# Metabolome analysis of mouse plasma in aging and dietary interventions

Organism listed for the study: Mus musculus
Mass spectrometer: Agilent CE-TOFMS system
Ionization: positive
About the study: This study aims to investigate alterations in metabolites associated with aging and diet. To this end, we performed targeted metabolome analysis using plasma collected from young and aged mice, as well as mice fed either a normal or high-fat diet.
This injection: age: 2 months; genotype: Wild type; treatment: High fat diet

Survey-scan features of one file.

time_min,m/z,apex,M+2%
37.19,179.030,3.2e3,-
37.19,152.047,2.9e3,-
37.19,360.243,2.8e3,-
37.19,84.963,2.4e3,-
37.20,354.283,2.3e3,-
37.20,84.959,2.3e3,-
37.21,175.131,3.0e3,-
37.21,209.035,2.5e3,-
37.23,297.239,2.6e3,-
37.23,83.149,2.5e3,-
37.24,87.079,2.9e3,-
37.26,107.073,3.7e3,-
37.27,67.465,2.3e3,-
37.28,68.076,2.5e3,-
37.29,66.024,8.9e3,-
37.29,64.019,3.0e3,-
37.31,129.033,7.7e3,-
37.33,267.228,2.3e3,-
37.34,425.217,7.1e3,-
37.34,66.663,4.5e3,-
37.36,68.020,4.1e3,-
37.36,163.007,2.6e3,-
37.39,66.366,6.3e3,-
37.42,197.229,2.4e3,-
37.43,66.230,8.2e3,-
37.43,311.254,4.6e3,-
37.43,135.013,4.0e3,-
37.43,297.245,2.8e3,-
37.43,67.399,2.4e3,-
37.44,237.047,3.8e3,-
37.44,66.936,3.3e3,-
37.44,211.036,2.5e3,-
37.46,66.837,3.7e3,-
37.46,177.053,2.3e3,-
37.48,135.007,3.9e3,-
37.49,109.051,3.4e3,-
37.50,203.054,6.6e3,-
37.51,425.219,7.6e3,-
37.51,66.884,3.5e3,-
37.51,128.996,3.0e3,-
37.52,265.026,5.2e3,-
37.52,107.072,4.0e3,-
37.52,192.052,3.7e3,-
37.52,177.058,3.2e3,-
37.53,63.045,6.2e3,-
37.53,235.069,5.8e3,-
37.53,108.066,5.1e3,-
37.53,251.046,4.8e3,-
37.53,249.051,3.4e3,-
37.53,131.032,2.9e3,-
37.53,83.149,2.7e3,-
37.54,123.067,3.1e3,-
37.56,77.062,2.8e3,-
37.58,187.037,4.5e3,-
37.59,225.040,5.8e3,-
37.59,64.951,2.2e3,-
37.60,293.077,8.2e3,-
37.60,249.088,4.3e3,-
37.60,267.234,2.6e3,-
37.60,297.238,2.5e3,-
37.61,223.041,4.9e3,-
37.61,237.046,4.3e3,-
37.61,405.262,2.2e3,-
37.62,211.041,2.6e3,-
37.63,68.070,2.7e3,-
37.63,51.106,2.4e3,-
37.64,66.230,7.9e3,-
37.66,66.427,5.8e3,-
37.66,75.049,4.3e3,-
37.67,97.216,2.5e3,-
37.69,207.025,6.4e3,-
37.69,174.993,5.7e3,-
37.69,135.012,4.8e3,-
37.69,67.247,2.9e3,-
37.69,219.020,2.4e3,-
37.69,64.891,2.3e3,-
37.70,66.024,8.7e3,-
37.72,107.073,3.7e3,-
37.74,68.018,3.9e3,-
37.74,64.979,2.8e3,-
37.74,64.019,2.8e3,-
37.74,179.035,2.2e3,-
37.76,165.059,4.7e3,-
37.76,64.928,2.3e3,-
37.78,66.253,8.0e3,-
37.80,66.277,7.3e3,-
37.80,297.245,2.7e3,-
37.81,153.036,5.7e3,-
37.81,162.996,3.8e3,-
37.82,425.212,6.7e3,-
37.82,68.998,5.4e3,-
37.82,134.034,2.5e3,-
37.83,65.996,9.0e3,-
37.83,75.079,5.9e3,-
37.83,66.587,4.6e3,-
37.83,84.077,2.2e3,-
37.84,67.205,3.0e3,-
37.84,267.228,2.8e3,-
37.86,66.328,6.6e3,-
37.86,161.059,3.5e3,-
